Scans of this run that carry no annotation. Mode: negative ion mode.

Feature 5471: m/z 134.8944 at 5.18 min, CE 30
134.8662|2
134.8943|100
134.9217|1

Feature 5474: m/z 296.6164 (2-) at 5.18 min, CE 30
96.9600|35
134.8944|9
296.6163|56
298.1169|100
298.6161|4
496.2706|9
497.2756|27
498.2759|8

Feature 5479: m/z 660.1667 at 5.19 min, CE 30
511.1584|11
526.1813|15
570.1710|100
571.1739|7
602.1593|3

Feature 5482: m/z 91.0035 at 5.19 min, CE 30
44.9981|100

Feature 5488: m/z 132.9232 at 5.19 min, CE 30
100.9334|23
115.9204|100
116.9205|4
132.9231|38

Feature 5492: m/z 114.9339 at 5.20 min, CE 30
97.9312|2
99.9256|3
114.9338|100

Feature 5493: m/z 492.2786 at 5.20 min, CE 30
80.9648|1
116.9283|4
152.9954|1
196.0371|1
433.2621|3
434.2632|4
446.2992|1
447.3079|1
456.1294|1
492.2758|100

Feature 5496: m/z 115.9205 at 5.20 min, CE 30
99.9256|5
115.9204|100

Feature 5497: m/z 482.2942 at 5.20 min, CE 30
96.9600|1
152.9955|1
255.2325|5
482.2928|100

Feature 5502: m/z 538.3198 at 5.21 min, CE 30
78.9590|1
116.9281|1
152.9956|8
309.2805|1
437.2653|1
451.2801|2
538.3192|100

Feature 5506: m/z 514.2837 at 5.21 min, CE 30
513.2864|4
514.0797|1
514.2832|100
514.4442|1
514.4841|1

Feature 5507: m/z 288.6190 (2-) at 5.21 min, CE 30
96.9601|3
176.8592|1
288.6188|100
480.2794|2
481.2835|1

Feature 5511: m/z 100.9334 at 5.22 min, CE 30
99.9256|1
100.9334|100

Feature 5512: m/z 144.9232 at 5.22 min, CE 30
100.9334|100
101.9336|2

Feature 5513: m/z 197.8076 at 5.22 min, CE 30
160.8418|26
162.8388|66
197.8076|100

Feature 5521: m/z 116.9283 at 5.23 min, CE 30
99.9257|1
116.9283|100

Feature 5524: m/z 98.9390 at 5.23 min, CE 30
55.0189|1
92.0873|1
98.9390|100

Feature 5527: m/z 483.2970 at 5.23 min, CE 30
100.9335|3
152.9955|7
227.0334|4
255.2324|53
256.2358|2
483.2964|100

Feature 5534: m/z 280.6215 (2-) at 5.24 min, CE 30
62.0867|1
96.9599|3
106.8794|1
127.1916|1
132.1382|1
134.8944|3
135.8951|1
136.8918|1
212.8805|1
216.6218|1
241.7940|3
242.7932|1
243.7901|7
244.7903|3
280.6213|100
464.2823|3

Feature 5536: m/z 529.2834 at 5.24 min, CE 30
96.9600|1
529.2816|100

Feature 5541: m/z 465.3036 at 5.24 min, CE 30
96.9599|7
465.3031|100

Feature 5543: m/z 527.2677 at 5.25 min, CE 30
78.9589|1
96.9601|2
100.9333|3
144.9231|1
152.9956|2
154.9995|1
351.2202|4
483.2773|9
527.2664|100

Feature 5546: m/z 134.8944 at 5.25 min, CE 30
134.8664|2
134.8943|100
134.9216|1

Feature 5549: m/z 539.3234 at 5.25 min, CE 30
59.9260|4
60.0382|1
78.9592|1
96.9600|2
116.9286|1
152.9956|4
153.9996|1
255.2328|1
311.2952|1
452.2872|1
469.7207|1
503.3252|1
539.3234|100

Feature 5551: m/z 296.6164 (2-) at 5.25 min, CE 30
96.9600|3
296.6159|100
496.2724|3
497.2794|1

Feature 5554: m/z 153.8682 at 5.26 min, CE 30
107.0534|1
142.8742|1
153.8683|100

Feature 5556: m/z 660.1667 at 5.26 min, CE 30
511.1577|10
526.1813|16
570.1702|100
571.1735|7
602.1607|4

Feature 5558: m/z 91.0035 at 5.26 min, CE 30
44.9981|100

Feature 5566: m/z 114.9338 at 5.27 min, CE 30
97.9311|2
99.9256|3
114.9338|100

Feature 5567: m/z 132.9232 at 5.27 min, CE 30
100.9334|22
115.9205|100
116.9202|3
132.9231|41

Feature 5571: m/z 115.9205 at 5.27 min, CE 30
99.9257|5
115.9205|100

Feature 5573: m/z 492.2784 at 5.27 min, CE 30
152.9958|1
196.0361|1
433.2612|1
434.2645|3
456.1323|1
492.2762|100

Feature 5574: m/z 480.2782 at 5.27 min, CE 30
96.9600|2
152.9954|1
184.8625|1
196.0366|1
199.8498|1
255.2312|1
283.2637|7
380.1618|1
444.1455|3
480.2747|100

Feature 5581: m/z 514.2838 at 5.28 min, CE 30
513.2859|4
514.2829|100
514.4439|1
514.4844|1

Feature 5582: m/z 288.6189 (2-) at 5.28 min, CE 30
96.9599|3
176.8595|1
288.6189|100
480.2776|3
481.2811|1

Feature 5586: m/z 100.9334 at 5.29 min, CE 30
99.9255|1
100.9333|100
101.0242|1

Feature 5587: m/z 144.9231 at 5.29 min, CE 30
100.9333|100

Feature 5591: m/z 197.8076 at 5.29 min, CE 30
160.8418|23
162.8388|63
197.8076|100

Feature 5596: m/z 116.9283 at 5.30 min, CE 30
99.9256|1
116.9283|100

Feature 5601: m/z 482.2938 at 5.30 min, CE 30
96.9602|1
152.9955|1
255.2324|3
482.2927|100

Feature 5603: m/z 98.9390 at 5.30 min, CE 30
55.0188|2
98.9390|100

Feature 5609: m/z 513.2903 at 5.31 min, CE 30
57.0331|3
80.9651|1
96.9598|2
100.9335|1
116.9285|1
152.9961|1
513.2855|100

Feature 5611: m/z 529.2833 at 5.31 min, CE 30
529.0720|1
529.1134|1
529.2820|100
529.4929|1

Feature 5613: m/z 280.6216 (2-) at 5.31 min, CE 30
66.2940|1
82.6453|1
91.6917|1
96.9601|3
119.7328|1
134.8944|4
135.8942|1
136.8916|2
214.5203|1
227.3038|1
237.1332|1
241.7932|4
242.7929|2
243.7899|8
243.8832|1
244.7905|2
280.6213|100
464.2843|2

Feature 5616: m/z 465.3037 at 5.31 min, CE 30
96.9599|8
465.3027|100

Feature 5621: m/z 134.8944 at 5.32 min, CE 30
134.8661|2
134.8943|100
134.9215|1

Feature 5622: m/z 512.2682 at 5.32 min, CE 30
56.9199|4
80.9650|4
96.9599|4
116.9282|1
152.9957|1
283.2638|3
284.2681|3
512.2682|100

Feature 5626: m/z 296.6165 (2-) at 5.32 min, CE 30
96.9599|3
296.6161|100
496.2728|3
497.2754|1

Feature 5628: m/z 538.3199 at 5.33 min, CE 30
78.9587|1
152.9955|6
253.2161|2
309.2786|1
310.2831|1
437.2661|1
451.2823|2
478.2930|1
538.3190|100

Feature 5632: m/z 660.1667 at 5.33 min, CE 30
511.1581|11
526.1814|17
570.1710|100
571.1742|6
602.1629|3

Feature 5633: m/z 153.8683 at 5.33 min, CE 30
153.8683|100

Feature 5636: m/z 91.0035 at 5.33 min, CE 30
44.9981|100

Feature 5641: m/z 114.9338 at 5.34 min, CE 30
97.9311|1
99.9257|2
114.9338|100

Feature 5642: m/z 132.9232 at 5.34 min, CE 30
100.9334|23
115.9205|100
116.9201|3
132.9231|38

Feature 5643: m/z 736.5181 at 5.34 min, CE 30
116.9282|2
168.0423|1
675.5392|1
676.5410|1
687.5422|2
736.5172|100

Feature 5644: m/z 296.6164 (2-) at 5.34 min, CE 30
96.9599|33
98.9557|5
134.8944|28
136.8915|9
296.6160|61
298.1169|100
496.2744|9
497.2756|30
498.2753|9

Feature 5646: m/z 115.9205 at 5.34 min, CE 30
99.9257|5
115.9205|100

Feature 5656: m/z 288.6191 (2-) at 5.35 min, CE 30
96.9599|3
176.8596|1
288.6186|100
480.2773|3
481.2849|1

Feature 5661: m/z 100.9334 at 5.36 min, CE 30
99.9255|1
100.9333|100

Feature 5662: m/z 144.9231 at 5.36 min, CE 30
100.9334|100
101.9335|2

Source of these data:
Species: Mus musculus
Instrument: Thermo Orbitrap Exploris 120
Material: ileal contents
Dose: 0 mg/kg
Extract: 80% methanol-water
Time: 8 weeks
Strain: C57BL/6J
Treatment: saline control (gavage)
Data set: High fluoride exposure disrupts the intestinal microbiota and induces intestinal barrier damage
